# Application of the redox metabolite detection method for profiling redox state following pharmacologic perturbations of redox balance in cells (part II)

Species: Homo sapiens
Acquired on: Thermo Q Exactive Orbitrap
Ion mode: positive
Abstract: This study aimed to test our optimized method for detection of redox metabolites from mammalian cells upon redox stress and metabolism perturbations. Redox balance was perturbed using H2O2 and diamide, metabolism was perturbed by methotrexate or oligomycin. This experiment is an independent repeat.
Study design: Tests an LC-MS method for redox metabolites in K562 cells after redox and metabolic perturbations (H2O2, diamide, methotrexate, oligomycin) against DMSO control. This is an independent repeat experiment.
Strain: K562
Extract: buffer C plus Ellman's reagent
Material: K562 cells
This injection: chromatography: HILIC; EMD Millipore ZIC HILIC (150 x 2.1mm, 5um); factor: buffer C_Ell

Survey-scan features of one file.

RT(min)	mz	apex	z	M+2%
19.23	164.930	1.5e5	-	-
19.23	128.942	8.5e4	-	-
19.23	186.944	8.0e4	-	-
19.23	176.092	6.0e4	-	-
19.23	263.146	5.1e4	-	-
19.23	387.107	4.8e4	-	-
19.26	707.262	1.7e5	-	-
19.26	376.117	8.9e4	-	-
19.26	317.191	5.9e4	-	-
19.26	125.090	4.7e4	-	-
19.30	685.280	5.0e5	1	-
19.30	730.248	1.4e5	-	-
19.30	142.948	1.2e5	-	-
19.30	217.104	7.8e4	-	-
19.30	590.807	5.7e4	-	-
19.30	72.081	5.7e4	-	-
19.30	226.180	5.4e4	-	-
19.30	261.242	5.2e4	-	-
19.30	313.175	5.1e4	-	-
19.30	136.950	4.7e4	-	-
19.33	343.144	6.2e5	2	-
19.33	584.798	6.3e4	-	-
19.33	282.221	5.3e4	-	-
19.33	213.160	4.5e4	-	-
19.37	228.006	7.8e4	-	-
19.37	498.831	7.1e4	-	-
19.41	568.784	2.3e5	-	-
19.41	502.812	2.2e5	-	-
19.41	652.766	8.0e4	-	-
19.41	182.165	5.3e4	-	-
19.41	102.013	5.3e4	-	-
19.41	344.146	4.6e4	-	-
19.44	160.901	8.8e5	-	-
19.44	290.884	8.5e5	-	-
19.44	356.855	5.7e5	-	-
19.44	184.920	5.3e5	-	-
19.44	396.848	4.2e5	-	-
19.44	462.820	3.6e5	-	-
19.44	334.873	1.6e5	-	-
19.44	418.856	1.4e5	-	-
19.44	84.911	9.8e4	-	-
19.44	224.912	8.5e4	-	-
19.44	252.889	8.1e4	-	-
19.48	306.858	6.0e5	-	-
19.48	372.829	3.4e5	-	-
19.48	146.925	3.3e5	-	-
19.48	284.196	7.3e4	-	-
19.48	145.931	6.7e4	-	-
19.48	709.934	6.2e4	-	-
19.48	196.938	6.0e4	-	-
19.48	340.267	5.9e4	-	-
19.48	97.991	5.4e4	-	-
19.48	86.909	5.0e4	-	-
19.48	119.040	5.0e4	-	-
19.52	266.865	7.6e5	-	-
19.52	200.894	5.3e5	-	-
19.52	322.832	4.8e5	-	-
19.52	388.803	2.4e5	-	-
19.52	268.863	1.2e5	-	-
19.52	366.821	9.8e4	-	-
19.52	202.892	7.6e4	-	-
19.52	156.945	7.5e4	-	-
19.52	372.065	4.6e4	-	-
19.52	169.122	4.6e4	-	-
19.55	282.839	8.8e5	-	-
19.55	404.777	2.2e5	-	-
19.55	382.795	2.1e5	-	-
19.55	284.837	1.9e5	-	-
19.55	542.690	1.4e5	-	-
19.55	340.804	1.2e5	-	-
19.55	344.839	6.9e4	-	-
19.55	238.891	5.6e4	-	-
19.55	212.912	4.5e4	-	-
19.59	78.956	5.3e5	-	-
19.59	338.805	4.0e5	-	-
19.59	420.751	2.2e5	-	-
19.59	558.664	1.4e5	-	-
19.59	482.752	1.2e5	-	-
19.59	476.719	1.1e5	-	-
19.59	520.709	9.9e4	-	-
19.59	422.749	9.4e4	-	-
19.59	544.753	8.3e4	-	-
19.59	720.619	7.9e4	-	-
19.59	782.618	7.2e4	-	-
19.59	444.795	6.7e4	-	-
19.59	606.752	6.5e4	-	-
19.59	582.707	6.4e4	-	-
19.59	384.793	6.2e4	-	-
19.59	320.836	5.3e4	-	-
19.59	744.664	5.0e4	-	-
19.63	576.636	9.3e4	-	-
19.63	538.681	8.5e4	-	-
19.63	662.680	8.1e4	-	-
19.63	262.855	7.6e4	-	-
19.63	762.636	5.6e4	-	-
19.63	820.573	4.8e4	-	-
19.63	80.954	4.7e4	-	-
19.63	334.160	4.5e4	-	-
19.66	354.779	7.7e5	-	-
19.66	398.769	5.0e5	-	-
19.66	436.725	3.5e5	-	-
19.66	260.857	3.1e5	-	-
19.66	218.866	2.8e5	-	-
19.66	356.777	2.6e5	-	-
19.66	360.813	2.4e5	-	-
19.66	460.770	2.2e5	-	-
19.66	536.682	2.0e5	-	-
19.66	622.726	1.7e5	-	-
19.66	574.637	1.6e5	-	-
19.66	438.723	1.6e5	-	-
19.66	660.682	1.5e5	-	-
19.66	277.094	1.4e5	-	-
19.66	698.637	1.4e5	-	-
19.66	562.724	1.1e5	-	-
19.66	736.593	1.0e5	-	-
19.66	723.237	9.4e4	-	-
19.66	302.809	8.9e4	-	-
19.66	600.679	8.7e4	-	-
19.66	462.768	8.0e4	-	-
19.66	700.636	7.9e4	-	-
19.66	836.548	7.6e4	-	-
19.66	362.811	7.1e4	-	-
19.66	638.635	6.4e4	-	-
19.66	94.932	5.9e4	-	-
19.66	838.545	5.8e4	-	-
19.66	98.926	5.6e4	-	-
19.66	738.591	5.4e4	-	-
19.66	522.770	5.3e4	-	-
19.66	332.005	4.9e4	-	-
19.66	164.897	4.8e4	-	-
19.70	560.726	2.2e5	-	-
19.70	400.767	1.6e5	-	-
19.70	598.682	1.6e5	-	-
19.70	492.692	1.4e5	-	-
19.70	798.593	1.2e5	-	-
19.70	636.637	1.1e5	-	-
19.70	500.724	9.6e4	-	-
19.70	212.852	7.8e4	-	-
19.70	418.755	7.3e4	-	-
19.70	176.937	6.4e4	-	-
19.70	624.724	6.4e4	-	-
19.70	780.610	5.5e4	-	-
19.70	280.827	5.4e4	-	-
19.70	545.668	4.9e4	-	-
19.70	712.547	4.9e4	-	-
19.70	936.503	4.8e4	-	-
19.73	476.744	7.2e5	-	-
19.73	180.871	6.5e5	-	-
19.73	576.700	6.1e5	1	48
19.73	452.699	5.0e5	-	-
19.73	138.919	4.5e5	-	-
19.73	614.655	3.5e5	1	56
19.73	478.742	2.9e5	-	-
19.73	498.726	2.6e5	-	-
19.73	454.697	2.4e5	-	-
19.73	640.698	2.2e5	-	-
19.73	254.865	2.1e5	-	-
19.73	714.611	2.0e5	1	62
19.73	438.788	2.0e5	-	-
19.73	590.611	2.0e5	-	-
19.73	776.611	1.9e5	1	66
19.73	814.568	1.5e5	-	-
19.73	816.566	1.4e5	-	-
19.73	592.609	1.2e5	-	-
19.73	198.899	1.1e5	-	-
19.73	760.637	1.0e5	-	-
19.73	852.523	1.0e5	-	-
19.73	374.749	1.0e5	-	-
19.73	510.664	1.0e5	-	-
19.73	236.838	9.5e4	-	-
19.73	800.592	9.3e4	-	-
19.73	494.690	8.8e4	-	-
19.73	518.697	8.5e4	-	-
19.73	680.654	7.9e4	-	-
19.73	878.567	7.5e4	-	-
19.73	380.783	7.3e4	-	-
19.73	364.963	7.2e4	-	-
19.73	914.525	6.9e4	-	-
19.73	332.788	6.7e4	-	-
19.73	818.566	6.6e4	-	-
19.73	480.740	6.6e4	-	-
19.73	174.896	6.1e4	-	-
19.73	580.698	6.1e4	-	-
19.73	707.623	5.6e4	-	-
19.73	250.807	5.4e4	-	-
19.73	421.173	5.0e4	-	-
19.73	642.696	4.9e4	-	-
19.73	900.546	4.9e4	-	-
19.73	637.668	4.8e4	-	-
19.73	856.519	4.8e4	-	-
19.73	688.644	4.7e4	-	-
19.77	243.980	5.9e5	-	-
19.77	332.162	5.7e5	1	-
19.77	514.700	5.1e5	1	55
19.77	638.700	4.8e5	-	-
19.77	338.831	3.7e5	-	-
19.77	676.655	3.6e5	1	65
19.77	552.656	3.1e5	1	57
19.77	176.868	2.7e5	-	-
19.77	318.783	2.5e5	-	-
